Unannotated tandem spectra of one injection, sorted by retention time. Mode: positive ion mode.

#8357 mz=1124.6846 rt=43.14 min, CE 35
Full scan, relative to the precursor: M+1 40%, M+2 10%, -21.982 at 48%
TOP [over 70%] | 1066.619
HIGH [30 to 70%] | 1065.630
MID [10 to 30%] | 1105.627 / 1106.597
LOW [up to 10%] | 864.523 / 899.611 / 994.589 / 995.569 / 1038.644 / 1095.613 / 1096.629

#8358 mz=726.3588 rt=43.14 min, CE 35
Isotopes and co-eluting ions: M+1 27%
TOP [over 70%] | 627.411
HIGH [30 to 70%] | 613.561 / 707.471
MID [10 to 30%] | 273.330 / 534.535 / 614.578 / 628.457 / 636.326 / 663.326 / 709.205
LOW [up to 10%] | 304.241 / 333.035 / 361.077 / 425.333 / 461.454 / 467.335 / 477.296 / 482.096 / 485.170 / 517.763 / 524.532 / 583.552 / 594.799 / 631.617 / 639.682 / 680.402 / 681.318 / 708.266

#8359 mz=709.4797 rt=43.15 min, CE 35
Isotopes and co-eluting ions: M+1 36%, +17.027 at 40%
TOP [over 70%] | 597.440
LOW [up to 10%] | 523.169 / 611.630 / 691.318

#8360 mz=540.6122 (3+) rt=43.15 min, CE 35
TOP [over 70%] | 496.971
HIGH [30 to 70%] | 255.218 / 327.301 / 340.099 / 340.987 / 443.326 / 468.448 / 485.313 / 505.600 / 509.405 / 512.422 / 522.849 / 523.553
MID [10 to 30%] | 161.325 / 175.037 / 177.186 / 314.165 / 330.352 / 338.300 / 392.578 / 404.899 / 407.171 / 444.046 / 449.459 / 466.306 / 516.944 / 521.276 / 581.383

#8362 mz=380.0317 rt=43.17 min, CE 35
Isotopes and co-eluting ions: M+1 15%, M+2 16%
TOP [over 70%] | 311.946

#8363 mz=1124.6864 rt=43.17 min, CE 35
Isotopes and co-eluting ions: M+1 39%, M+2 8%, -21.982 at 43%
TOP [over 70%] | 1065.665 / 1066.643
MID [10 to 30%] | 1105.671 / 1106.654
LOW [up to 10%] | 863.481 / 994.640 / 995.602 / 1037.679 / 1038.694 / 1095.649 / 1096.774

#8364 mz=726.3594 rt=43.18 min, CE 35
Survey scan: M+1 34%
TOP [over 70%] | 613.356 / 627.468
HIGH [30 to 70%] | 614.415
MID [10 to 30%] | 296.296 / 313.180 / 314.902 / 609.417 / 629.441 / 640.366 / 646.706 / 707.308
LOW [up to 10%] | 264.151 / 275.985 / 329.186 / 332.888 / 371.409 / 446.152 / 500.612 / 505.714 / 521.133 / 577.452 / 584.588 / 596.387 / 622.646 / 628.523 / 641.798 / 708.450 / 709.265

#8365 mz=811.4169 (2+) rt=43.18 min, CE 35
TOP [over 70%] | 736.637
HIGH [30 to 70%] | 680.072
MID [10 to 30%] | 666.148 / 722.724 / 737.491 / 788.139 / 793.616 / 1164.581 / 1165.641
LOW [up to 10%] | 308.287 / 680.899 / 723.541 / 727.812 / 780.148 / 789.015 / 801.841 / 994.396 / 995.377 / 1065.502 / 1066.509 / 1166.641 / 1221.567 / 1222.510

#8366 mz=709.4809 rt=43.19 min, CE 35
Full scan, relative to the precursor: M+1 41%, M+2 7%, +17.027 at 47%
TOP [over 70%] | 597.624
MID [10 to 30%] | 596.902 / 611.469 / 691.417
LOW [up to 10%] | 453.161 / 505.458 / 561.302 / 578.871 / 690.597

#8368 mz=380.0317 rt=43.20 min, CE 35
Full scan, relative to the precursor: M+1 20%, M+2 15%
TOP [over 70%] | 311.957

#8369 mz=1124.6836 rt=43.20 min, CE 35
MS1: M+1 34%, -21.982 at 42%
TOP [over 70%] | 1065.653 / 1066.667
MID [10 to 30%] | 1105.645 / 1106.626
LOW [up to 10%] | 863.480 / 864.506 / 994.532 / 995.641 / 1037.644 / 1038.604 / 1095.610 / 1096.649

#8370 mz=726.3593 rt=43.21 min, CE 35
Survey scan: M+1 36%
TOP [over 70%] | 613.433
HIGH [30 to 70%] | 627.214 / 707.446
MID [10 to 30%] | 315.198 / 444.073 / 468.389 / 475.233 / 584.278 / 596.233 / 614.142 / 628.515 / 708.378
LOW [up to 10%] | 270.788 / 307.268 / 333.324 / 371.300 / 431.290 / 431.937 / 436.025 / 452.409 / 470.330 / 512.316 / 524.334 / 585.975 / 627.865 / 647.563 / 689.977 / 691.709

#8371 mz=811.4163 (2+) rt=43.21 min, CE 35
TOP [over 70%] | 736.633
HIGH [30 to 70%] | 680.091
MID [10 to 30%] | 666.064 / 723.131 / 737.554 / 788.501 / 1164.522 / 1165.538
LOW [up to 10%] | 308.097 / 456.190 / 666.939 / 680.933 / 722.399 / 727.708 / 728.530 / 787.845 / 793.159 / 794.163 / 801.571 / 802.225 / 994.438 / 995.532 / 1065.501 / 1066.510 / 1166.503 / 1221.600 / 1222.606 / 1223.547

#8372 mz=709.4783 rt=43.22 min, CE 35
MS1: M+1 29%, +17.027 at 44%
TOP [over 70%] | 597.600
MID [10 to 30%] | 596.789
LOW [up to 10%] | 595.585 / 611.467 / 615.675 / 690.756 / 691.568

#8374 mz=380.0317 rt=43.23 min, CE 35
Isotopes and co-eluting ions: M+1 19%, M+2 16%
TOP [over 70%] | 311.890

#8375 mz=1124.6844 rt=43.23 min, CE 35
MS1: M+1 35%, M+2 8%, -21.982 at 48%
TOP [over 70%] | 1066.643
HIGH [30 to 70%] | 1065.639
MID [10 to 30%] | 1105.685 / 1106.687
LOW [up to 10%] | 863.570 / 994.604 / 995.717 / 1037.700 / 1038.664 / 1095.619 / 1096.723

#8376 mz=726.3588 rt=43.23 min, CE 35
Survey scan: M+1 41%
TOP [over 70%] | 613.425
HIGH [30 to 70%] | 627.322
MID [10 to 30%] | 429.498 / 453.071 / 496.312 / 565.224 / 625.972 / 628.360 / 641.548 / 707.333 / 708.588
LOW [up to 10%] | 272.953 / 325.328 / 330.141 / 332.248 / 334.325 / 468.195 / 468.891 / 481.812 / 517.338 / 558.581 / 562.755 / 572.099 / 603.227 / 609.430 / 631.547 / 680.075 / 702.910

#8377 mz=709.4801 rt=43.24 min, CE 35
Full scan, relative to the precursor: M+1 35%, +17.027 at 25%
TOP [over 70%] | 597.474
LOW [up to 10%] | 471.245 / 523.588 / 579.583 / 611.456 / 691.199 / 691.873

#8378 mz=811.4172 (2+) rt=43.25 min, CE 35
TOP [over 70%] | 736.582
HIGH [30 to 70%] | 680.120
MID [10 to 30%] | 737.472 / 788.492 / 793.768 / 1164.614
LOW [up to 10%] | 308.215 / 456.235 / 538.325 / 665.883 / 666.547 / 671.472 / 680.979 / 722.356 / 723.111 / 727.747 / 728.457 / 787.858 / 792.848 / 801.769 / 994.477 / 1065.528 / 1066.597 / 1165.647 / 1166.553 / 1221.548 / 1222.622 / 1223.683

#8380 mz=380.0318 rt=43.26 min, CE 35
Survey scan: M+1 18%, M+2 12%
TOP [over 70%] | 311.935

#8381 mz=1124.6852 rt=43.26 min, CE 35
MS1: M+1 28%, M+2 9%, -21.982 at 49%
TOP [over 70%] | 1065.641 / 1066.652
MID [10 to 30%] | 1105.630 / 1106.602
LOW [up to 10%] | 863.533 / 994.549 / 995.660 / 1037.713 / 1038.648 / 1095.564 / 1096.722

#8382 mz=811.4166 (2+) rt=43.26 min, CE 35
TOP [over 70%] | 736.636
HIGH [30 to 70%] | 680.070
MID [10 to 30%] | 722.968 / 737.525 / 788.139 / 793.557 / 1164.554 / 1165.549
LOW [up to 10%] | 308.162 / 439.146 / 665.857 / 666.656 / 680.905 / 681.532 / 722.366 / 728.185 / 789.077 / 794.566 / 801.730 / 994.481 / 995.696 / 1065.528 / 1066.530 / 1067.684 / 1166.699 / 1221.550 / 1222.654

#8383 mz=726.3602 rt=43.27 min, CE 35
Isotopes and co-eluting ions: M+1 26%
TOP [over 70%] | 613.325 / 627.446
HIGH [30 to 70%] | 628.573
MID [10 to 30%] | 273.273 / 333.194 / 612.557 / 614.505 / 631.404 / 707.977
LOW [up to 10%] | 259.846 / 265.186 / 288.164 / 315.290 / 353.653 / 371.143 / 385.327 / 397.687 / 451.864 / 472.813 / 487.031 / 553.416 / 564.417 / 584.356 / 585.204 / 600.249 / 609.178 / 646.649 / 708.592

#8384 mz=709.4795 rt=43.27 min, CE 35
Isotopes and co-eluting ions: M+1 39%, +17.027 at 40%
TOP [over 70%] | 597.532
MID [10 to 30%] | 611.511 / 691.281
LOW [up to 10%] | 397.166 / 453.180 / 459.526 / 579.495 / 593.452 / 596.409 / 615.533

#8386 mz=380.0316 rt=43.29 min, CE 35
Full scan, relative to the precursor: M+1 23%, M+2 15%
TOP [over 70%] | 311.935

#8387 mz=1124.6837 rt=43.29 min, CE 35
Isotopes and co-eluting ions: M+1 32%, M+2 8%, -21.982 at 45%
TOP [over 70%] | 1065.635 / 1066.621
MID [10 to 30%] | 1105.693 / 1106.660
LOW [up to 10%] | 864.582 / 994.716 / 995.724 / 1037.620 / 1038.646 / 1095.570 / 1096.694

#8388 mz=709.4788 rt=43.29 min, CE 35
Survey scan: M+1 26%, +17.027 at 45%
TOP [over 70%] | 597.572
MID [10 to 30%] | 596.730 / 611.515
LOW [up to 10%] | 229.261 / 397.328 / 431.188 / 453.376 / 471.331 / 510.363 / 537.246 / 579.284 / 595.944 / 673.394 / 690.792 / 691.597

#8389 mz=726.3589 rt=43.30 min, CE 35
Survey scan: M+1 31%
TOP [over 70%] | 613.406
HIGH [30 to 70%] | 627.391 / 628.491 / 708.639
MID [10 to 30%] | 333.311 / 371.218 / 469.016 / 472.236 / 583.721 / 596.252 / 609.487 / 614.504 / 631.442 / 675.373
LOW [up to 10%] | 275.258 / 279.095 / 295.180 / 330.239 / 373.157 / 382.046 / 417.230 / 475.574 / 484.192 / 515.420 / 529.445 / 645.518 / 689.148 / 694.362

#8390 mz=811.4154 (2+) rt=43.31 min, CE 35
TOP [over 70%] | 736.584
HIGH [30 to 70%] | 680.084
MID [10 to 30%] | 722.635 / 737.507 / 788.260 / 1164.573 / 1165.548
LOW [up to 10%] | 308.355 / 538.090 / 665.785 / 666.519 / 680.953 / 723.513 / 727.843 / 789.057 / 793.169 / 794.123 / 801.409 / 802.142 / 994.381 / 1065.460 / 1066.508 / 1166.512 / 1221.556 / 1222.488

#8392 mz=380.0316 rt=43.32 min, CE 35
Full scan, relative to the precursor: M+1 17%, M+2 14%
TOP [over 70%] | 311.970

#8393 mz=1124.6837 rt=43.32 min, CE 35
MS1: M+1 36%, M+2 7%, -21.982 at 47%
TOP [over 70%] | 1065.683 / 1066.617
MID [10 to 30%] | 1105.693 / 1106.622
LOW [up to 10%] | 863.489 / 994.603 / 995.607 / 1037.645 / 1038.618 / 1095.623 / 1096.696

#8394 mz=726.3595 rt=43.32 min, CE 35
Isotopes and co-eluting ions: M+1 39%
TOP [over 70%] | 613.386
HIGH [30 to 70%] | 627.341 / 708.324
MID [10 to 30%] | 585.323 / 596.799 / 609.380 / 610.517 / 628.323 / 631.769 / 667.413 / 689.688 / 707.372
LOW [up to 10%] | 274.206 / 284.215 / 334.303 / 383.206 / 417.316 / 469.135 / 485.657 / 500.539 / 516.540 / 550.493 / 614.510 / 625.269 / 626.553 / 640.524 / 647.481 / 684.957

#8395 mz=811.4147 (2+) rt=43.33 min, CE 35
TOP [over 70%] | 736.646
HIGH [30 to 70%] | 680.104
MID [10 to 30%] | 680.958 / 722.649 / 737.526 / 788.179 / 1164.556 / 1165.605
LOW [up to 10%] | 308.299 / 456.213 / 666.227 / 723.639 / 727.678 / 728.450 / 789.052 / 793.202 / 793.909 / 801.770 / 994.473 / 1065.483 / 1066.519 / 1166.617 / 1221.586 / 1222.664

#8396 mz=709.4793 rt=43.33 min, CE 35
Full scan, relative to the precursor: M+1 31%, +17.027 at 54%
TOP [over 70%] | 597.379
LOW [up to 10%] | 579.515 / 611.446 / 691.435

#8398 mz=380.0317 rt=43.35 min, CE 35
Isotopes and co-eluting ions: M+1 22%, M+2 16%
TOP [over 70%] | 311.931

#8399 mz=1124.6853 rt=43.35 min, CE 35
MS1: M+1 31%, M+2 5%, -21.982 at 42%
TOP [over 70%] | 1065.663 / 1066.620
MID [10 to 30%] | 1105.661 / 1106.653
LOW [up to 10%] | 863.439 / 994.619 / 995.673 / 1037.638 / 1038.635 / 1095.681 / 1096.637

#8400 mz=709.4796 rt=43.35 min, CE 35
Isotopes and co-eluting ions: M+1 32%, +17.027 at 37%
TOP [over 70%] | 597.487
LOW [up to 10%] | 505.679 / 579.617 / 596.442 / 611.340 / 691.431

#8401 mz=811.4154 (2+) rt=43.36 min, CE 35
TOP [over 70%] | 736.321 / 737.023
HIGH [30 to 70%] | 680.125
MID [10 to 30%] | 666.122 / 680.908 / 722.550 / 788.169 / 793.583 / 1164.531 / 1165.626
LOW [up to 10%] | 308.171 / 456.169 / 555.364 / 666.984 / 723.510 / 727.655 / 728.437 / 737.911 / 789.174 / 792.749 / 801.675 / 994.540 / 1065.549 / 1066.501 / 1166.639 / 1221.551 / 1222.530 / 1223.562

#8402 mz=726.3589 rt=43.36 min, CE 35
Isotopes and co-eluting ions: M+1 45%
TOP [over 70%] | 613.302 / 627.359
HIGH [30 to 70%] | 614.520
MID [10 to 30%] | 503.029 / 585.135 / 596.407 / 628.563 / 631.528 / 698.402 / 707.436
LOW [up to 10%] | 269.064 / 294.121 / 315.393 / 316.172 / 371.754 / 456.378 / 465.421 / 501.453 / 524.206 / 556.619 / 597.472 / 599.645 / 610.487 / 633.576 / 667.437 / 685.321 / 695.425 / 708.429

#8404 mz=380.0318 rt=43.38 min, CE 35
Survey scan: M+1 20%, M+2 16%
TOP [over 70%] | 311.952

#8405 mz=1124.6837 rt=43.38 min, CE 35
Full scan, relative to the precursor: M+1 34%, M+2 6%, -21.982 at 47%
TOP [over 70%] | 1066.618
HIGH [30 to 70%] | 1065.613
MID [10 to 30%] | 1105.824 / 1106.678
LOW [up to 10%] | 994.603 / 995.691 / 1038.635 / 1095.588 / 1096.694

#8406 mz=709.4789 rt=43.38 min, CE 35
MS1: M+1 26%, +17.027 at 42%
TOP [over 70%] | 597.402
LOW [up to 10%] | 299.298 / 507.289 / 578.937 / 595.689 / 611.514 / 691.344 / 692.040 / 695.459

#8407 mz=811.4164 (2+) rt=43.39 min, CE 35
TOP [over 70%] | 736.646
HIGH [30 to 70%] | 680.145
MID [10 to 30%] | 666.610 / 680.884 / 722.701 / 737.482 / 788.499 / 1164.474 / 1165.539
LOW [up to 10%] | 308.228 / 456.202 / 538.239 / 665.822 / 681.577 / 723.499 / 728.046 / 787.736 / 793.113 / 793.943 / 801.786 / 994.478 / 995.536 / 1065.476 / 1066.545 / 1067.638 / 1166.583 / 1221.523 / 1222.600

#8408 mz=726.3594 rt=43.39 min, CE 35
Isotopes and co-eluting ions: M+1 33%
TOP [over 70%] | 627.414
HIGH [30 to 70%] | 444.102 / 613.604 / 614.459 / 707.509
MID [10 to 30%] | 371.218 / 385.285 / 494.158 / 509.468 / 625.953 / 628.483 / 631.826 / 645.733 / 708.243
LOW [up to 10%] | 275.291 / 311.276 / 333.340 / 334.341 / 441.487 / 446.218 / 452.267 / 469.355 / 576.958 / 623.312 / 640.565 / 644.209 / 656.143 / 680.000

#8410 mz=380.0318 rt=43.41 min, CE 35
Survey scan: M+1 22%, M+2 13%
TOP [over 70%] | 311.961

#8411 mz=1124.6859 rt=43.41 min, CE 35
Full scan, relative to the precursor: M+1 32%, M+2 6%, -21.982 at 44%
TOP [over 70%] | 1065.707 / 1066.643
MID [10 to 30%] | 1105.637 / 1106.654
LOW [up to 10%] | 863.511 / 994.656 / 995.620 / 1037.697 / 1038.699 / 1095.621 / 1096.762

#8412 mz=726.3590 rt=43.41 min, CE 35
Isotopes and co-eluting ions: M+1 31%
TOP [over 70%] | 613.449
HIGH [30 to 70%] | 614.295 / 627.161 / 627.773 / 707.543
MID [10 to 30%] | 333.300 / 334.368 / 344.411 / 415.320 / 442.116 / 472.460 / 486.154 / 512.409 / 553.286 / 577.545 / 584.403 / 588.690 / 596.656 / 609.502 / 612.732 / 632.755 / 666.503 / 695.449 / 710.039
LOW [up to 10%] | 401.158 / 628.499 / 638.446 / 708.263

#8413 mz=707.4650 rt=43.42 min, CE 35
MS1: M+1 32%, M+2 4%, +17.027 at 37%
TOP [over 70%] | 595.570
MID [10 to 30%] | 613.485
LOW [up to 10%] | 299.053 / 369.184 / 489.505 / 521.526 / 539.316 / 577.277 / 594.484 / 609.533 / 675.249

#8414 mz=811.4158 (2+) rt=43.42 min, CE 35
TOP [over 70%] | 736.598
HIGH [30 to 70%] | 680.089
MID [10 to 30%] | 737.458 / 788.140 / 1164.509 / 1165.577
LOW [up to 10%] | 308.122 / 665.758 / 666.515 / 680.983 / 722.334 / 723.107 / 727.608 / 728.492 / 789.029 / 793.146 / 793.984 / 801.798 / 994.432 / 1065.517 / 1066.520 / 1166.557 / 1221.594 / 1222.535

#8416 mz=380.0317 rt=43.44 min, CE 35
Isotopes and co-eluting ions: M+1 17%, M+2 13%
TOP [over 70%] | 311.961

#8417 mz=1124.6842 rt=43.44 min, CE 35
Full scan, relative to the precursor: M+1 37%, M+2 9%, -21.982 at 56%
TOP [over 70%] | 1065.675 / 1066.642
MID [10 to 30%] | 1105.719 / 1106.676
LOW [up to 10%] | 863.518 / 864.456 / 898.521 / 994.568 / 995.604 / 1037.796 / 1038.665 / 1095.794 / 1096.761

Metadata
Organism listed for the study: Brassica oleracea var. capitata
MS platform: LTQ-FT (Thermo Fisher Scientific)
Sample: tissue: leaf; organism: Brassica oleracea var. capitata; cultivar: Kanroku
Dataset: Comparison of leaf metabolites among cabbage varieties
